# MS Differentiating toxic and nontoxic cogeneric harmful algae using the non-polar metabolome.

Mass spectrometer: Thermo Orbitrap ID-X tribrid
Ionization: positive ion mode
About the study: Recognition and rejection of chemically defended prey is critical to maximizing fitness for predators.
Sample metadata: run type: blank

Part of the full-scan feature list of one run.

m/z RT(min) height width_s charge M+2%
464.171 0.85 1.5e5 3 - -
316.212 0.85 1.5e5 5 - -
370.259 0.85 1.4e5 12 - -
273.167 0.85 1.4e5 4 - -
358.259 0.85 1.4e5 8 - -
374.218 0.85 1.3e5 3 - -
325.249 0.85 1.2e5 4 - -
302.196 0.85 1.2e5 4 - -
398.254 0.85 1.1e5 8 - -
300.181 0.85 1.1e5 4 - -
215.175 0.85 1.0e5 4 - -
356.207 0.85 1.0e5 4 - -
444.317 0.85 7.1e4 3 - -
416.228 0.85 7.0e4 3 - -
419.218 0.85 6.9e4 2 - -
498.327 0.85 6.6e4 4 - -
297.170 0.85 6.4e4 4 - -
812.493 0.85 6.1e4 4 - -
295.212 0.85 6.0e4 2 - -
311.185 0.85 6.0e4 6 - -
532.369 0.85 5.4e4 2 - -
339.120 0.86 5.1e5 4 1 -
346.222 0.86 2.6e5 4 1 -
330.227 0.86 2.4e5 5 - -
416.264 0.86 2.2e5 7 1 -
374.254 0.86 1.9e5 7 - -
404.193 0.86 1.8e5 4 - -
296.243 0.86 1.8e5 4 - -
261.085 0.86 1.6e5 3 - -
388.233 0.86 1.6e5 4 - -
267.159 0.86 1.5e5 4 - -
400.233 0.86 1.5e5 5 - -
414.249 0.86 1.5e5 4 - -
198.149 0.86 1.3e5 3 - -
458.275 0.86 1.3e5 7 - -
472.290 0.86 1.3e5 8 - -
312.192 0.86 1.2e5 3 - -
446.275 0.86 1.2e5 9 - -
502.301 0.86 1.1e5 9 - -
630.405 0.86 1.1e5 6 - -
